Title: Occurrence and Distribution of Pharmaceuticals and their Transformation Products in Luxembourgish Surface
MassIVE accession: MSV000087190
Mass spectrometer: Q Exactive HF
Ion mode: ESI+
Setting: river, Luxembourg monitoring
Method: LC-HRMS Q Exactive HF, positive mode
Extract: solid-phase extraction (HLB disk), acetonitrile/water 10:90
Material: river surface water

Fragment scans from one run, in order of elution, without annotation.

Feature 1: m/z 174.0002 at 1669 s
strong (>30%): 160.014
medium (5-30%): 116.966 130.982 131.953 131.982 145.997 159.013 159.985
weak (<5%): 117.966 132.081 144.998 157.997

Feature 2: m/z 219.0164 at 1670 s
strong (>30%): 159.013
medium (5-30%): 130.982 141.001 144.998 173.029 219.017
weak (<5%): 61.011 95.049 116.966 176.970 205.001

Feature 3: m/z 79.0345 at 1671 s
strong (>30%): 61.011 63.998
medium (5-30%): 62.019
weak (<5%): 62.990

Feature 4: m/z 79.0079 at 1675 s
strong (>30%): 61.011 63.998
medium (5-30%): 62.019
weak (<5%): 62.990

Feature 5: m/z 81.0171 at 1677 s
strong (>30%): 65.994 81.017
medium (5-30%): 63.007
weak (<5%): 64.014 64.986 79.054

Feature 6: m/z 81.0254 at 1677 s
strong (>30%): 63.007 65.994
medium (5-30%): 64.014
weak (<5%): 64.986 79.054

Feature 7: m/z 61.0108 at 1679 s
strong (>30%): 61.011 61.040
medium (5-30%): 61.065 61.084

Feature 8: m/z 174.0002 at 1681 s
strong (>30%): 160.014
medium (5-30%): 116.966 130.982 131.953 131.982 145.997 159.013 159.985
weak (<5%): 117.966 132.081 144.998 157.997

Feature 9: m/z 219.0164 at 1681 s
strong (>30%): 159.013
medium (5-30%): 130.982 141.001 144.998 219.017
weak (<5%): 61.011 95.049 116.966 173.029 176.970 205.001

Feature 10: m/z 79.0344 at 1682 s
strong (>30%): 61.011 63.998
medium (5-30%): 62.019
weak (<5%): 62.990

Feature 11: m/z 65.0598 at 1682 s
strong (>30%): 53.003

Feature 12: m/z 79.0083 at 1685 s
strong (>30%): 61.011 63.998
medium (5-30%): 62.019
weak (<5%): 62.990

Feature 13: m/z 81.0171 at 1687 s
strong (>30%): 65.994 81.017
medium (5-30%): 63.007
weak (<5%): 64.014 64.986 79.054

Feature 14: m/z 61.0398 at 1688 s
strong (>30%): 61.011 61.040
medium (5-30%): 61.065 61.084

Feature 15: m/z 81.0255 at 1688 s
strong (>30%): 63.007 65.994
medium (5-30%): 64.014
weak (<5%): 64.986 79.054

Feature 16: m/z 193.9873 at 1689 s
strong (>30%): 58.065 59.971 75.878 92.922 93.114 124.112 135.044 138.128 149.060 152.107 165.987 166.123 176.071 176.152

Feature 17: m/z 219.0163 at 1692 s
strong (>30%): 159.013
medium (5-30%): 130.982 141.001 144.998 219.017
weak (<5%): 61.011 95.049 116.966 173.029 176.970 205.001

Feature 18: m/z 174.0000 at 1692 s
strong (>30%): 160.014
medium (5-30%): 116.966 117.966 130.982 131.953 131.982 145.997 159.013 159.985
weak (<5%): 132.081 144.998 157.998

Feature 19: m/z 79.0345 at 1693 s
strong (>30%): 61.011 63.998
medium (5-30%): 62.019
weak (<5%): 62.990

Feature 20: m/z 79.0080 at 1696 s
strong (>30%): 61.011 63.998
medium (5-30%): 62.019
weak (<5%): 62.990

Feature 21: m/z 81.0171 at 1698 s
strong (>30%): 65.994 81.017
medium (5-30%): 63.007 64.014
weak (<5%): 64.986 79.054

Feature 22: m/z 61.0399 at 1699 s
strong (>30%): 61.011 61.040
medium (5-30%): 61.065 61.084

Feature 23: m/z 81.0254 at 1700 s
strong (>30%): 63.007 65.994
medium (5-30%): 64.014
weak (<5%): 64.986 79.054

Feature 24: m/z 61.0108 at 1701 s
strong (>30%): 61.011 61.040
medium (5-30%): 61.065 61.084

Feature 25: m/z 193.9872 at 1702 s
strong (>30%): 58.065 81.980 107.086 124.112 132.983 135.044 138.128 149.060 152.107 164.985 165.988 166.123 176.107
medium (5-30%): 56.949 57.044 62.910 110.064 148.076

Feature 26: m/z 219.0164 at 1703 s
strong (>30%): 159.013
medium (5-30%): 130.982 141.001 144.998 219.017
weak (<5%): 61.011 95.049 116.966 173.029 176.970 205.001

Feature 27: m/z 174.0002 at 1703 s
strong (>30%): 160.014
medium (5-30%): 116.966 117.966 130.982 131.953 131.982 145.997 159.013 159.985
weak (<5%): 132.081 144.998 157.997

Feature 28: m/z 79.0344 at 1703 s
strong (>30%): 61.011 63.998
medium (5-30%): 62.019
weak (<5%): 62.990

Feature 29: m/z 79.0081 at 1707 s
strong (>30%): 61.011 63.998
medium (5-30%): 62.019
weak (<5%): 62.990

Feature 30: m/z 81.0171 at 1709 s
strong (>30%): 65.994 81.017
medium (5-30%): 63.007 64.014
weak (<5%): 64.986 79.054

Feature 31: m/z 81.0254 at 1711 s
strong (>30%): 63.007 65.994
medium (5-30%): 64.014
weak (<5%): 64.986 79.054

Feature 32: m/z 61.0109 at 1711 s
strong (>30%): 61.011 61.040
medium (5-30%): 61.065 61.084

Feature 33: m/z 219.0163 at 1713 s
strong (>30%): 159.013
medium (5-30%): 130.982 141.001 144.998 219.017
weak (<5%): 61.011 95.049 116.967 173.029 205.001

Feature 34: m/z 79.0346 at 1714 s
strong (>30%): 61.011 63.998
medium (5-30%): 62.019
weak (<5%): 62.990

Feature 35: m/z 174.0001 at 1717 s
strong (>30%): 160.014
medium (5-30%): 116.966 130.982 131.953 131.982 145.997 159.013 159.985
weak (<5%): 117.966 132.081 144.998 157.997

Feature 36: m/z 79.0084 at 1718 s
strong (>30%): 61.011 63.998
medium (5-30%): 62.019
weak (<5%): 62.990

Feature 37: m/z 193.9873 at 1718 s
strong (>30%): 51.069 57.070 58.065 79.056 83.035 106.019 135.045 138.128 149.060 152.107 165.987 166.123 176.072 180.907

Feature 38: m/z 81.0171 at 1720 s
strong (>30%): 65.994 81.017
medium (5-30%): 63.007 64.014
weak (<5%): 64.986 79.054

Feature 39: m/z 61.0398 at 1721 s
strong (>30%): 61.011 61.040
medium (5-30%): 61.065 61.084

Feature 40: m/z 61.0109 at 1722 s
strong (>30%): 61.011 61.040
medium (5-30%): 61.065 61.084
